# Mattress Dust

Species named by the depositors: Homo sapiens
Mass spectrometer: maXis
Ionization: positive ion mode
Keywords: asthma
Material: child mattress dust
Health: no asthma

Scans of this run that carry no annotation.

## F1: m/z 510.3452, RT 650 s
133.0875:4 144.0764:4 166.0881:4 177.1107:4 333.1876:2 377.2171:2 421.2349:3 481.2583:4 499.3597:3 510.3448:100

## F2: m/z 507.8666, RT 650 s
117.0903:29 133.0850:87 144.0767:100 166.0898:36 177.1122:96 188.0982:34 333.1881:33 377.2105:62 421.2437:31 481.2597:60

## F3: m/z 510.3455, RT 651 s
133.0876:5 144.0746:4 166.0892:3 177.1111:4 188.1012:3 333.1843:3 377.2104:3 421.2363:3 481.2571:4 510.3429:100

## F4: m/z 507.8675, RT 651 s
133.0848:77 144.0755:39 166.0889:28 177.1114:100 221.1352:26 289.1581:24 377.2124:32 437.2239:21 481.2621:60 499.3533:19

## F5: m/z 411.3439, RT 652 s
186.2148:2 411.3432:100

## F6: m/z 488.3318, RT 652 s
133.0835:5 177.1113:4 377.2201:3 437.2278:3 482.2583:3 488.3291:100

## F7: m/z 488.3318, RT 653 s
133.0865:3 144.0749:2 177.1119:6 419.2292:3 481.2600:7 488.3311:100

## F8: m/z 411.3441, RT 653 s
396.4173:4 411.3430:100

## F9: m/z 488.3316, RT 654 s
377.2065:12 488.3332:100

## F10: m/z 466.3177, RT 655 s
466.3175:100

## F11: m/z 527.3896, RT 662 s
469.3831:9 525.4062:5 527.3895:100

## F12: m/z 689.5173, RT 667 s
133.0823:1 689.5162:100

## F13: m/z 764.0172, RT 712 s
133.0862:12 161.1298:17 163.1426:21 175.1462:17 177.1109:21 201.1601:12 215.1821:11 247.2432:12 369.3468:100 370.3522:27

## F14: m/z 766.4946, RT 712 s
109.0995:4 147.1159:5 148.1155:4 149.1322:7 161.1334:13 369.3513:15 370.3540:6 764.5245:5 766.4939:100

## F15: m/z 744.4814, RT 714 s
135.1148:5 147.1173:11 149.1300:7 161.1318:9 175.1546:5 203.1799:7 369.3490:26 370.3520:9 371.3539:6 744.4813:100

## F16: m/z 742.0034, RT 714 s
109.1009:20 135.1168:19 147.1156:32 149.1303:26 161.1330:24 177.1116:20 215.1784:37 369.3489:100 370.3542:54 371.3574:15

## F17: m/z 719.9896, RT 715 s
109.1027:28 135.1164:20 147.1146:35 161.1315:33 175.1503:30 187.1434:17 369.3492:100 370.3517:34 717.5467:24 719.9803:17

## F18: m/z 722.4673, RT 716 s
105.0697:4 135.1181:6 147.1175:6 149.1312:7 161.1343:9 175.1464:4 257.2248:5 369.3495:20 370.3556:9 722.4683:100

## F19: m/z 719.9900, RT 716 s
135.1168:15 147.1164:31 161.1319:30 175.1481:15 201.1638:15 215.1760:25 243.2077:21 369.3502:100 370.3564:32 717.5619:15

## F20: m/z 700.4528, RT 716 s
109.1007:6 147.1173:8 149.1320:5 161.1313:5 175.1509:5 257.2328:5 369.3517:19 371.3528:6 698.9499:4 700.4548:100

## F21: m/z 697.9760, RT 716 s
133.0993:11 147.1158:22 161.1319:21 175.1477:13 203.1782:10 243.2076:15 257.2250:12 273.2613:13 369.3497:100 370.3555:21

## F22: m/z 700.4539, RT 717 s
147.1174:11 161.1325:7 175.1502:4 203.1783:3 207.2101:4 369.3501:17 370.3536:10 371.3676:3 698.4797:5 700.4545:100

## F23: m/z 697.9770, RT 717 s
109.1013:20 135.1156:24 147.1166:32 149.1320:28 161.1301:40 175.1481:19 215.1765:22 247.2385:21 369.3494:100 370.3541:35

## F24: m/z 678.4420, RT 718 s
109.1016:6 123.1155:4 147.1161:8 161.1308:7 175.1487:5 207.2074:3 215.1768:6 369.3486:15 370.3502:5 678.4400:100

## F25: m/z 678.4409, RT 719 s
109.0990:4 135.1151:5 147.1185:5 161.1315:11 175.1443:4 215.1741:3 273.2605:4 369.3507:15 370.3553:8 678.4424:100

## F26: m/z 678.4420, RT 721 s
133.0998:6 135.1168:6 147.1171:14 149.1341:6 369.3528:14 678.4407:100

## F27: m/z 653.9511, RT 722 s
121.1014:24 135.1164:31 147.1147:38 149.1307:31 161.1312:49 175.1456:28 203.1768:21 243.2153:24 369.3496:100 370.3541:51

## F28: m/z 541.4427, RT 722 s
538.5818:6 539.4285:20 541.4404:100

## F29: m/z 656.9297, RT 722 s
147.1164:11 161.1324:17 257.2276:7 369.3495:24 370.3492:17 656.9307:100

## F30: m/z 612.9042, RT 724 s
147.1169:9 149.1301:8 162.1329:6 175.1491:7 215.1777:7 283.2594:11 369.3510:24 370.3563:10 612.8998:100

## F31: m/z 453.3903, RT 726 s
166.1206:5 378.4012:7 453.3889:100

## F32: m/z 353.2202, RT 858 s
124.0869:13 148.0868:47 149.0877:6 189.1116:5 230.1385:100 231.1423:8 254.1347:5 271.1579:5
